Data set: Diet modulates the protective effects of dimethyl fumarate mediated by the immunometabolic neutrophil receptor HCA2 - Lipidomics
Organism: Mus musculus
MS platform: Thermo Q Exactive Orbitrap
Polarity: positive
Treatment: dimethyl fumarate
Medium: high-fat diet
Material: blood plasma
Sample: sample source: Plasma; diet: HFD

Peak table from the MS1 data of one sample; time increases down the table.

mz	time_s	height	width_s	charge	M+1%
728.520	435	1.6e6	19	-	-
792.492	435	9.5e5	12	-	-
1153.717	435	4.6e5	10	-	-
531.407	435	4.0e5	10	-	-
718.497	438	5.5e5	23	-	-
829.678	438	5.5e5	13	-	-
850.592	438	4.5e5	26	-	-
769.555	440	2.5e6	13	1	18
812.520	440	9.7e5	12	-	-
1056.511	440	6.8e5	15	-	-
704.491	440	6.2e5	20	-	-
1068.731	440	4.9e5	10	-	-
733.508	440	4.7e5	28	3	112
920.536	442	8.2e6	15	1	58
774.562	442	7.8e6	15	1	50
630.445	442	4.3e6	15	1	37
796.543	442	1.9e6	12	1	38
762.504	442	1.5e6	15	1	49
1606.077	442	1.5e6	31	1	141
1556.056	442	1.2e6	9	1	88
988.522	442	1.1e6	15	1	59
1657.095	442	1.1e6	12	-	-
937.524	442	1.0e6	17	-	-
1504.087	442	9.3e5	9	-	-
853.049	442	8.3e5	9	-	-
910.505	442	8.0e5	12	1	64
889.616	442	7.4e5	15	-	-
621.486	442	7.4e5	15	-	-
1006.494	442	6.9e5	12	-	-
1229.815	442	5.6e5	12	-	-
934.552	442	4.4e5	15	-	-
1632.092	445	1.0e7	13	1	109
1610.110	445	9.8e6	13	1	115
870.520	445	8.5e6	18	1	43
1682.110	445	5.3e6	10	1	112
1660.126	445	5.0e6	10	1	103
868.522	445	3.9e6	15	1	55
818.507	445	3.3e6	18	1	58
1217.312	445	2.0e6	13	2	176
1242.322	445	1.9e6	10	2	136
1192.305	445	1.7e6	13	2	177
1700.080	445	1.4e6	10	1	116
1252.312	445	1.2e6	11	-	-
1409.990	445	9.8e5	10	1	68
828.043	445	9.8e5	13	-	-
803.034	445	9.4e5	11	-	-
887.512	445	9.0e5	15	1	55
1438.024	445	8.3e5	10	-	-
718.833	445	8.1e5	20	-	-
1251.308	445	8.0e5	10	-	-
703.822	445	7.6e5	15	-	-
1046.718	445	7.4e5	15	2	97
860.490	445	7.1e5	13	-	-
939.511	445	6.8e5	13	-	-
1625.057	445	6.7e5	13	-	-
1633.599	445	5.9e5	10	-	-
778.592	445	5.7e5	10	-	-
841.555	445	4.3e5	9	-	-
1560.092	447	9.8e6	22	1	86
1582.076	447	7.9e6	16	1	109
727.572	447	6.0e6	22	1	43
1510.079	447	5.1e6	13	1	77
1532.060	447	3.9e6	13	1	99
742.535	447	2.9e6	16	1	52
780.611	447	1.5e6	10	-	-
749.554	447	1.2e6	18	1	45
1650.066	447	1.2e6	30	1	105
1388.007	447	7.2e5	13	-	-
848.572	447	7.2e5	13	-	-
573.485	447	6.6e5	13	-	-
1642.082	447	6.3e5	16	-	-
689.147	447	5.8e5	13	-	-
1600.053	447	5.4e5	13	-	-
1226.800	447	5.2e5	15	-	-
590.452	447	3.4e5	10	-	-
786.597	447	3.4e5	23	-	-
1124.496	447	3.1e5	12	-	-
623.501	450	5.0e6	17	1	43
820.506	450	4.0e6	13	1	47
768.493	450	2.0e6	13	-	-
900.557	450	1.9e6	10	1	46
429.371	450	1.8e6	22	1	32
905.514	450	1.0e6	13	-	-
884.535	450	8.6e5	17	-	-
839.552	450	8.5e5	10	-	-
445.366	450	5.0e5	15	-	-
743.460	450	4.4e5	17	-	-
1474.838	453	3.6e6	12	1	90
1491.864	453	2.4e6	12	1	85
800.576	453	1.8e6	10	1	56
1024.704	453	1.1e6	16	2	107
816.550	453	7.2e5	16	2	85
846.520	456	8.6e6	23	-	-
711.539	456	8.1e6	12	1	43
1558.076	456	7.3e6	12	1	91
1608.093	456	4.3e6	16	-	-
721.583	456	4.0e6	14	-	-
794.509	456	4.0e6	20	1	45
1508.059	456	2.3e6	12	-	-
1602.071	456	2.3e6	26	1	91
